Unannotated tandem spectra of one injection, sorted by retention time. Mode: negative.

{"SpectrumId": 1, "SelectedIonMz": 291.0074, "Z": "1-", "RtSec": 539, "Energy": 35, "Mz": [61.988,64.083,74.078,74.950,92.995,100.861,116.996,154.898,154.992,164.794,166.992,182.987,186.999,192.991,204.989,207.005,210.982,230.989,244.918,270.982], "RelativeIntensity": [7,6,7,7,15,8,35,8,12,7,51,10,100,7,12,37,7,9,7,16]}

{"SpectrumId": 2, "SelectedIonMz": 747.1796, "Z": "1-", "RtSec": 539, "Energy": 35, "Mz": [61.988,70.090,85.931,110.132,146.966,253.217,254.220,255.233,279.144,281.249,515.605,703.151,704.149,747.178], "RelativeIntensity": [21,18,16,21,27,64,21,34,19,41,19,97,48,100]}

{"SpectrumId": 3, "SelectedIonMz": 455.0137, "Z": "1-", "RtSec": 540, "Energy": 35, "Mz": [61.988,112.985,136.894,149.998,150.005,240.989,268.984,288.991,290.986,304.984,306.981,310.992,330.999,351.005], "RelativeIntensity": [8,5,6,4,4,13,4,5,100,5,8,57,36,13]}

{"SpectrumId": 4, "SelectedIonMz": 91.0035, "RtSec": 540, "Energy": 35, "Mz": [54.764], "RelativeIntensity": [100]}

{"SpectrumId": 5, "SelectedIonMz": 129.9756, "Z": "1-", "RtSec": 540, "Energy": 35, "Mz": [61.988], "RelativeIntensity": [100]}

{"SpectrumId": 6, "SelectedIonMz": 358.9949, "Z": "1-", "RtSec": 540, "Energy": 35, "Mz": [61.988,92.995,204.989,232.984,254.986,274.992], "RelativeIntensity": [10,12,9,6,100,18]}

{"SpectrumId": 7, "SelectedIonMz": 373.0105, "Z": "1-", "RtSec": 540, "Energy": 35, "Mz": [61.988,92.995,130.992,146.961,174.956,177.056,178.992,198.998,216.989,226.994,228.989,233.895,242.986,247.000,248.996,264.990,269.002,272.978,289.008,292.985,312.992,332.980], "RelativeIntensity": [7,8,6,9,9,4,12,7,4,6,100,4,25,5,84,8,49,4,15,9,8,5]}

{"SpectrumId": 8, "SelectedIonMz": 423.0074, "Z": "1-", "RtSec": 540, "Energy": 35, "Mz": [61.988,204.989,228.989,248.995,278.986,298.992,318.998,322.975,339.004], "RelativeIntensity": [11,4,5,8,100,65,25,4,5]}

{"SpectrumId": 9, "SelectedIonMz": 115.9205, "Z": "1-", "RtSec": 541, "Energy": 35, "Mz": [51.098,51.300,52.233,56.711,63.242,81.089,98.282,99.925,115.920], "RelativeIntensity": [22,21,22,24,21,26,23,100,86]}

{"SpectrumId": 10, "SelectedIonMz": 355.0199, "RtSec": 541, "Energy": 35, "Mz": [61.988,92.995,108.990,112.985,150.947,154.992,190.992,204.989,210.999,224.995,228.988,231.005,232.984,242.986,248.979,251.011,254.989,264.134,266.986,270.981,294.981,295.001], "RelativeIntensity": [14,17,13,13,20,17,62,100,90,19,20,80,12,15,17,37,12,11,18,47,21,18]}

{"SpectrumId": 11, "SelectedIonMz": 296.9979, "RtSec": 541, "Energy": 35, "Mz": [64.055,68.995,83.034,92.927,92.995,94.994,102.956,108.104,112.985,129.156,142.992,160.976,162.999,183.012,184.019,207.785,236.918], "RelativeIntensity": [5,79,4,18,17,11,11,5,56,4,13,8,34,100,7,5,5]}

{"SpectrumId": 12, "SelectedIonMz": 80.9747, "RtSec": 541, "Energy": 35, "Mz": [51.908,55.396,55.817,73.390], "RelativeIntensity": [95,100,81,86]}

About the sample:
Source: Vibrio cholerae
Acquired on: Thermo Fusion Orbitrap
Sample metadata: genotype: wild type; material: bacterial cells; strain: N16961 background; method: rp neg; sample source: Bacterial origin
Project: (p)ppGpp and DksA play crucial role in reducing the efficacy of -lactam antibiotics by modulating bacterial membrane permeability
